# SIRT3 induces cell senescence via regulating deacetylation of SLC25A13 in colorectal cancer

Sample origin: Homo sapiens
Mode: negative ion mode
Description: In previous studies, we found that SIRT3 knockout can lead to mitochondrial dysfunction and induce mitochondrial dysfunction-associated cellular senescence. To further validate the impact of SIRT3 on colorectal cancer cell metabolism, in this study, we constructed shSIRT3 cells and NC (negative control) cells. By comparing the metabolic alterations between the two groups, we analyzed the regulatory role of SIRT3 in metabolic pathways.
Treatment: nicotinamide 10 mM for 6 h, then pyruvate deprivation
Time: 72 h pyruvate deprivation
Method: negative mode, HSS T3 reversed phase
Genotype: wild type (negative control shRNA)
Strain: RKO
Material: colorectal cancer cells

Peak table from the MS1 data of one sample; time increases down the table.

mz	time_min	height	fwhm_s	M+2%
227.1023	8.27	2.0e6	5	-
219.0994	8.27	1.8e6	4	-
352.0627	8.27	1.6e6	4	-
216.0865	8.27	1.3e6	5	-
106.0391	8.27	1.1e6	7	-
225.0867	8.27	1.1e6	5	-
500.1514	8.27	1.0e6	4	-
302.0634	8.27	1.0e6	5	-
271.0925	8.27	9.6e5	5	-
501.1930	8.27	8.7e5	3	-
308.0977	8.27	8.1e5	5	-
236.0774	8.27	7.5e5	5	-
486.1821	8.27	7.2e5	3	-
317.0975	8.27	6.8e5	4	-
304.0602	8.27	5.3e5	4	-
130.0854	8.27	5.2e5	8	-
224.0549	8.27	4.6e5	5	-
172.0962	8.27	4.4e5	6	-
147.0838	8.27	4.4e5	3	-
359.1556	8.27	3.5e5	11	-
319.1134	8.27	3.5e5	5	-
526.1003	8.27	3.3e5	4	-
285.1080	8.27	3.3e5	7	-
214.0462	8.27	2.9e5	37	-
443.1417	8.27	2.5e5	9	-
97.0388	8.27	2.4e5	93	-
441.1971	8.27	2.3e5	4	-
261.0539	8.27	2.2e5	8	-
317.0189	8.28	1.8e6	4	-
271.0136	8.28	1.7e6	4	-
342.0861	8.28	1.4e6	4	-
318.0274	8.28	1.4e6	5	-
353.1339	8.28	1.2e6	4	-
306.9903	8.28	9.1e5	4	-
275.1235	8.28	7.8e5	4	-
96.8360	8.28	7.8e5	4	-
313.0246	8.28	7.6e5	4	-
204.0511	8.28	6.2e5	5	-
227.1386	8.28	6.1e5	6	-
276.0605	8.28	6.0e5	5	-
144.0283	8.28	5.5e5	10	-
161.0801	8.28	5.4e5	4	-
328.1497	8.28	5.0e5	5	-
330.1656	8.28	3.9e5	5	-
345.0927	8.28	3.4e5	5	-
186.0754	8.28	3.4e5	11	-
394.1241	8.28	3.1e5	10	-
631.9358	8.28	3.0e5	15	-
272.0219	8.28	2.9e5	4	-
146.0229	8.28	2.4e5	53	-
486.1310	8.28	2.3e5	5	-
456.1736	8.30	9.1e5	4	-
87.0433	8.30	7.4e5	9	-
342.9665	8.30	5.6e5	4	-
356.1448	8.30	5.4e5	4	-
368.1196	8.30	5.3e5	9	-
298.1394	8.30	4.5e5	4	-
307.0956	8.30	3.5e5	7	-
198.0504	8.30	2.5e5	23	-
332.0954	8.30	2.0e5	6	-
97.0025	8.30	1.9e5	87	-
129.0174	8.31	1.8e6	13	-
98.0228	8.31	1.1e6	101	-
346.1605	8.31	1.1e6	6	-
284.1603	8.31	8.2e5	5	-
96.0072	8.31	7.3e5	132	-
137.0338	8.31	6.4e5	106	-
140.0447	8.31	5.7e5	116	-
129.0286	8.31	4.6e5	56	-
118.0127	8.31	3.3e5	11	-
147.0103	8.31	3.0e5	9	-
139.0494	8.31	2.7e5	82	-
317.0436	8.31	2.5e5	7	-
399.1868	8.31	2.4e5	12	-
194.0555	8.31	2.0e5	62	-
302.1344	8.33	1.2e6	6	-
229.1544	8.33	1.0e6	5	-
261.0870	8.33	6.4e5	4	-
123.0181	8.33	5.7e5	123	-
220.0966	8.33	5.0e5	4	-
394.1364	8.33	3.9e5	5	-
110.0228	8.33	3.0e5	106	-
408.1400	8.33	2.9e5	7	-
418.1273	8.33	2.6e5	5	-
284.1240	8.33	2.2e5	6	-
413.2025	8.33	2.1e5	4	-
366.1292	8.33	1.9e5	10	-
170.0554	8.33	1.8e5	40	-
380.1449	8.33	1.6e5	8	-
394.0545	8.35	1.3e6	4	-
214.0707	8.35	1.1e6	5	-
331.0594	8.35	8.9e5	3	-
415.0897	8.35	7.2e5	4	-
394.0089	8.35	6.1e5	4	-
219.0761	8.35	5.6e5	4	-
281.1103	8.35	5.2e5	5	-
335.1238	8.35	5.0e5	4	-
242.0658	8.35	4.7e5	4	-
218.0210	8.35	4.6e5	4	-
201.0866	8.35	4.3e5	3	-
408.1750	8.35	4.3e5	3	-
348.0037	8.35	4.1e5	4	-
273.1081	8.35	4.0e5	4	-
1018.3960	8.35	3.6e5	5	-
235.0711	8.35	3.5e5	4	-
390.0146	8.35	3.5e5	4	-
324.1916	8.35	3.1e5	5	-
241.1181	8.35	3.1e5	5	-
172.0598	8.35	2.9e5	21	-
165.0305	8.35	1.9e5	8	-
303.1549	8.36	1.2e6	5	-
337.1036	8.36	7.5e5	5	-
180.0398	8.36	3.9e5	16	-
503.2344	8.36	3.8e5	4	-
425.1411	8.36	3.5e5	4	-
219.0861	8.36	3.5e5	6	-
283.1400	8.36	3.1e5	5	-
392.1186	8.36	3.0e5	9	-
168.0649	8.36	3.0e5	7	-
293.1497	8.36	3.0e5	8	-
154.0492	8.36	2.8e5	13	-
358.1971	8.36	2.8e5	5	-
381.2128	8.36	2.0e5	4	-
237.0614	8.36	1.9e5	28	-
297.0651	8.38	5.5e5	4	-
333.0902	8.38	5.3e5	4	-
336.1189	8.38	5.2e5	6	-
305.0801	8.38	4.4e5	5	-
195.1123	8.38	4.1e5	4	-
168.0396	8.38	2.4e5	63	-
274.0922	8.40	8.9e5	4	-
227.1023	8.40	6.6e5	4	-
293.1132	8.40	5.7e5	5	-
344.1812	8.40	4.6e5	6	-
318.1447	8.40	4.2e5	4	-
263.1389	8.40	3.0e5	4	-
225.9930	8.40	2.0e5	4	-
101.0225	8.42	1.9e6	16	-
102.0178	8.42	1.0e6	99	-
99.0181	8.42	6.3e5	144	-
318.1087	8.42	4.7e5	8	-
155.0444	8.42	4.4e5	123	-
153.0287	8.42	3.5e5	116	-
101.0589	8.42	2.8e5	5	-
94.0279	8.42	2.3e5	98	-
300.0300	8.42	2.1e5	6	-
406.1616	8.42	2.1e5	8	-
109.0024	8.42	1.9e5	58	-
138.0290	8.43	3.5e5	25	-
204.0399	8.43	3.0e5	5	-
136.0385	8.43	2.5e5	150	-
307.0923	8.43	1.8e5	5	-
376.1505	8.43	1.6e5	12	-
144.0647	8.45	1.0e6	39	-
342.1656	8.45	9.4e5	6	-
243.1701	8.45	8.4e5	7	-
319.0956	8.45	5.1e5	5	-
179.0333	8.45	4.8e5	7	-
166.0492	8.45	4.7e5	7	-
208.0599	8.45	3.4e5	5	-
420.1431	8.45	1.6e5	4	-
784.1469	8.47	1.6e6	13	9
117.0538	8.47	1.3e6	5	-
249.0368	8.47	7.8e5	4	-
289.1394	8.47	7.0e5	5	-
305.9143	8.47	4.7e5	4	-
340.1169	8.47	4.1e5	4	-
335.1460	8.47	3.8e5	5	-
372.2125	8.47	3.5e5	5	-
154.0603	8.47	2.1e5	79	-
107.0483	8.47	1.7e5	5	-
229.0704	8.47	1.5e5	5	-
215.0811	8.48	1.8e6	5	-
411.1061	8.48	1.4e6	4	-
271.1652	8.48	9.1e5	5	-
192.0320	8.48	8.5e5	4	-
163.0383	8.48	7.2e5	5	-
135.0433	8.48	6.7e5	5	-
222.0757	8.48	6.4e5	4	-
413.1028	8.48	3.9e5	4	-
277.1215	8.48	3.2e5	4	-
380.0737	8.48	3.1e5	4	-
119.0484	8.48	2.8e5	4	-
325.9718	8.48	2.6e5	4	-
199.0709	8.48	1.9e5	6	-
370.1604	8.50	1.6e6	5	-
217.0137	8.50	5.2e5	4	-
273.8916	8.50	3.7e5	4	-
517.1768	8.50	3.4e5	4	-
404.1480	8.50	3.1e5	4	-
202.0164	8.50	3.1e5	4	-
229.0968	8.50	2.6e5	4	-
205.9343	8.50	1.6e5	27	-
165.0209	8.52	1.0e6	5	-
306.0372	8.52	9.5e5	6	-
252.0865	8.52	6.6e5	5	-
99.0433	8.52	4.1e5	7	-
297.1557	8.52	3.1e5	7	-
414.2118	8.52	2.3e5	4	-
242.0657	8.52	2.0e5	5	-
243.0974	8.52	1.5e5	4	-
214.0706	8.53	6.6e5	6	-
323.1235	8.53	4.6e5	4	-
116.0698	8.53	4.5e5	4	-
316.1500	8.53	3.6e5	3	-
402.1323	8.53	3.5e5	3	-
437.0850	8.53	3.5e5	6	-
132.8660	8.53	3.1e5	25	-
248.9206	8.53	1.5e5	109	-
287.1237	8.55	1.1e6	5	-
258.0406	8.55	9.0e5	5	-
352.8914	8.55	8.1e5	5	-
838.4283	8.55	7.7e5	5	-
277.1545	8.55	7.1e5	7	-
275.0308	8.55	5.3e5	4	-
112.0385	8.55	3.2e5	58	-
80.9150	8.55	2.8e5	136	-
326.1708	8.55	2.2e5	5	-
134.8632	8.55	1.8e5	22	-
142.0491	8.57	1.4e6	270	-
253.0488	8.57	1.1e6	4	-
350.8944	8.57	8.1e5	5	-
148.0419	8.57	5.4e5	6	-
354.8883	8.57	2.6e5	4	-
226.0296	8.57	2.4e5	4	-
191.0521	8.57	1.9e5	4	-
337.1392	8.58	1.8e6	5	-
95.0232	8.58	9.0e5	142	-
479.1950	8.58	8.3e5	5	-
108.0184	8.58	5.4e5	120	-
212.0550	8.58	2.5e5	5	-
231.0862	8.58	1.7e5	9	-
203.0910	8.58	1.7e5	5	-
170.0805	8.58	1.6e5	17	-
295.9104	8.60	1.6e6	4	-
202.1082	8.60	1.0e6	4	-
167.0444	8.60	9.2e5	5	-
275.8528	8.60	6.7e5	4	-
200.9881	8.60	6.1e5	4	-
277.8498	8.60	4.6e5	4	-
358.1969	8.60	4.1e5	5	-
416.1480	8.60	3.9e5	4	-
438.1326	8.60	2.4e5	7	-
331.1398	8.60	2.3e5	4	-
436.1089	8.60	1.7e5	4	-
388.1345	8.60	1.6e5	5	-
212.0913	8.62	1.5e6	5	-
160.8401	8.62	5.4e5	51	-
285.8817	8.62	4.4e5	5	-
233.1016	8.62	4.0e5	6	-
236.0585	8.62	3.6e5	4	-
196.9932	8.62	3.4e5	5	-
259.1287	8.62	2.8e5	7	-
201.0754	8.62	2.7e5	26	-
330.1657	8.64	3.0e5	6	-
138.0542	8.64	2.8e5	5	-
449.2025	8.64	2.4e5	4	-
373.1137	8.64	2.3e5	7	-
193.0716	8.64	1.8e5	45	-
333.0901	8.65	1.0e6	4	-
537.1815	8.65	3.5e5	4	-
233.9292	8.65	2.3e5	96	-
243.0796	8.65	1.8e5	4	-
396.0854	8.65	1.7e5	4	-
209.8323	8.65	1.7e5	11	-
149.0338	8.65	1.6e5	77	-
190.9268	8.67	1.1e6	95	-
215.1022	8.67	5.4e5	6	-
189.8564	8.67	5.1e5	51	-
214.8785	8.67	3.9e5	17	-
103.9183	8.67	3.8e5	50	-
464.2051	8.67	2.7e5	5	-
146.9367	8.67	2.7e5	96	-
436.1706	8.67	2.6e5	4	-
178.9760	8.67	2.3e5	61	-
164.8343	8.67	1.7e5	24	-
207.9171	8.67	1.7e5	56	-
159.0644	8.69	1.7e6	5	-
244.0636	8.69	8.0e5	4	-
187.8593	8.69	7.6e5	44	-
162.8372	8.69	5.2e5	21	-
290.0329	8.69	3.5e5	6	-
224.8255	8.69	3.2e5	33	-
515.1796	8.69	2.5e5	6	-
209.9885	8.69	2.2e5	9	-
243.0318	8.69	2.1e5	9	-
225.0062	8.70	6.2e5	4	-
759.1764	8.70	3.7e5	5	-
462.1899	8.70	3.7e5	8	-
201.8005	8.70	3.6e5	34	-
274.1108	8.70	3.5e5	4	-
229.1180	8.70	2.4e5	8	-
358.1606	8.70	2.0e5	4	-
193.8139	8.70	1.6e5	35	-
207.9296	8.72	1.8e6	97	-
500.1691	8.72	4.9e5	4	-
215.8670	8.72	3.7e5	12	-
356.1813	8.72	2.7e5	6	-
199.8034	8.74	1.7e6	34	-
207.8352	8.74	6.1e5	11	-
205.8381	8.74	5.6e5	12	-
222.8284	8.74	3.4e5	33	-
257.8179	8.74	2.8e5	16	-
252.9150	8.74	2.4e5	33	-
203.0910	8.74	1.9e5	6	-
224.9199	8.74	1.6e5	34	-
916.4241	8.74	1.6e5	5	-
241.1181	8.75	1.5e6	5	-
189.0389	8.75	4.0e5	4	-
260.1129	8.75	3.9e5	4	-
122.8922	8.75	2.2e5	24	-
293.1133	8.75	1.9e5	4	-
190.0493	8.77	9.3e5	5	-
103.0018	8.77	4.2e5	5	-
163.0231	8.77	1.7e5	104	-
101.0225	8.79	1.9e6	132	-
171.0104	8.79	4.9e5	9	-
205.0339	8.79	1.8e5	114	-
116.0334	8.80	1.5e6	393	-
130.0490	8.80	8.5e5	313	-
113.0589	8.80	1.9e5	63	-
249.0868	8.82	2.9e5	5	-
247.1174	8.82	1.8e5	7	-
325.8595	8.84	8.4e5	8	-
514.3224	8.84	8.1e5	4	-
233.0054	8.84	5.6e5	7	-
497.3325	8.84	5.3e5	4	-
289.8829	8.84	4.9e5	7	-
228.0685	8.84	3.3e5	4	-
291.8800	8.84	3.1e5	7	-
93.0327	8.84	3.0e5	15	-
135.0103	8.84	3.0e5	6	-
329.8536	8.84	2.1e5	8	-
219.0497	8.84	1.9e5	148	-
305.9460	8.84	1.6e5	8	-
178.0492	8.85	1.5e6	5	-
249.9956	8.85	1.0e6	7	-
327.8565	8.85	8.2e5	8	-
321.1077	8.85	5.8e5	5	-
353.0264	8.85	3.5e5	6	-
264.9431	8.85	3.3e5	7	-
309.9403	8.85	3.1e5	7	-
286.0921	8.85	2.4e5	6	-
172.0056	8.85	2.1e5	4	-
222.9765	8.85	1.6e5	7	-
126.0000	8.87	1.3e6	5	-
128.0156	8.87	6.7e5	6	-
151.0494	8.87	2.1e5	119	-
212.0551	8.87	1.7e5	7	-
169.9899	8.89	1.6e6	5	-
182.0441	8.89	1.2e6	5	-
240.0500	8.89	1.0e6	5	-
284.0764	8.89	3.0e5	4	-
228.0501	8.89	2.3e5	5	-
196.0600	8.89	1.8e5	13	-
275.1027	8.90	3.0e5	3	-
227.0118	8.90	2.8e5	4	-
548.1451	8.92	1.2e6	9	-
215.0910	8.92	1.9e5	31	-
246.0429	8.94	4.8e5	5	-
213.0754	8.94	1.9e5	9	-
174.9543	8.96	7.4e5	99	-
164.0447	8.96	5.5e5	112	-
121.0388	8.96	3.7e5	98	-
138.0290	8.96	2.9e5	51	-
146.0341	8.96	2.5e5	79	-
158.0805	8.97	1.8e6	7	-
380.1560	8.97	3.4e5	4	-
255.8209	8.97	2.8e5	34	-
276.0865	8.97	2.3e5	4	-
257.1131	8.97	1.8e5	5	-
141.8662	8.97	1.6e5	56	-
245.8934	8.97	1.6e5	23	-
474.1086	8.99	9.3e5	10	-
225.8959	8.99	3.8e5	32	-
243.8980	8.99	3.8e5	15	-
217.8641	8.99	2.8e5	15	-
250.0708	9.01	2.7e5	5	-
434.1948	9.01	2.5e5	5	-
209.0441	9.02	2.6e5	8	-
260.0528	9.06	7.0e5	4	-
352.9068	9.06	3.3e5	4	-
354.9037	9.06	2.5e5	4	-
470.1582	9.07	8.7e5	5	-
200.0912	9.07	2.8e5	7	-
205.0713	9.07	1.8e5	70	-
513.1527	9.09	8.7e5	8	-
119.0232	9.09	3.2e5	116	-
195.0623	9.09	1.9e5	5	-
131.0694	9.11	2.0e6	5	-
226.1070	9.11	1.2e6	5	-
253.0705	9.12	5.5e5	4	-
312.1129	9.12	4.7e5	4	-
217.1067	9.12	2.7e5	7	-
421.1349	9.12	1.9e5	4	-
394.1424	9.16	3.9e5	4	-
460.1740	9.16	3.5e5	7	-
374.1738	9.16	3.4e5	5	-
143.0695	9.16	3.2e5	142	-
179.0332	9.17	8.2e5	8	-
